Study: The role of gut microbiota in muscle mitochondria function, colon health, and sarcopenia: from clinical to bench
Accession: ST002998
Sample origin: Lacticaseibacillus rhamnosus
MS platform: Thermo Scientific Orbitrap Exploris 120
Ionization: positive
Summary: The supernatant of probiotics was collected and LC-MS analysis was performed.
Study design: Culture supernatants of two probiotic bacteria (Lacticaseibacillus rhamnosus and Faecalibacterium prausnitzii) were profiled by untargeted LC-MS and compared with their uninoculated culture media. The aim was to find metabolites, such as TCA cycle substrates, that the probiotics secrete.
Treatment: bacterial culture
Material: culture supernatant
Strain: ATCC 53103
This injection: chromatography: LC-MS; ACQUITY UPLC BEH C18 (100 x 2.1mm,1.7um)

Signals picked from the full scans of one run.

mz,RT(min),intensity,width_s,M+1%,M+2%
776.5,1.97,6.2e5,17,-,-
354.1,1.97,6.0e5,6,-,-
621.9,1.97,6.0e5,8,-,-
866.6,1.97,5.4e5,7,76,-
867.0,1.97,5.2e5,5,66,-
797.1,1.97,5.0e5,7,-,-
745.1,1.97,4.8e5,11,-,-
856.0,1.97,4.7e5,6,80,-
225.2,1.98,1.9e6,5,-,-
807.2,1.98,1.4e6,11,-,-
554.8,1.98,1.3e6,9,-,-
309.1,1.98,1.1e6,7,-,-
338.2,1.98,9.2e5,6,-,-
996.6,1.98,7.7e5,15,-,-
621.4,1.98,6.9e5,7,-,-
591.9,1.98,6.6e5,5,-,-
822.6,1.98,6.2e5,14,-,-
958.6,1.98,4.9e5,5,-,-
822.2,1.98,4.7e5,6,-,-
844.5,1.98,4.6e5,11,-,-
806.9,1.99,2.6e6,9,19,-
806.5,1.99,2.2e6,5,35,-
685.1,1.99,1.8e6,13,-,-
767.8,1.99,1.3e6,7,-,-
850.5,1.99,1.1e6,8,-,-
716.9,1.99,6.7e5,21,-,-
851.2,1.99,6.6e5,7,-,-
223.0,1.99,6.6e5,7,-,-
844.3,1.99,5.6e5,7,-,-
955.6,1.99,5.5e5,9,-,-
517.3,1.99,4.9e5,5,-,-
188.1,2.00,3.4e6,8,10,-
548.8,2.00,2.3e6,6,-,-
700.1,2.00,1.5e6,11,-,-
685.4,2.00,1.5e6,12,-,-
663.9,2.00,1.5e6,7,-,-
767.5,2.00,1.4e6,9,-,-
836.5,2.00,8.6e5,9,-,-
850.9,2.00,8.2e5,7,-,-
503.3,2.00,7.1e5,7,-,-
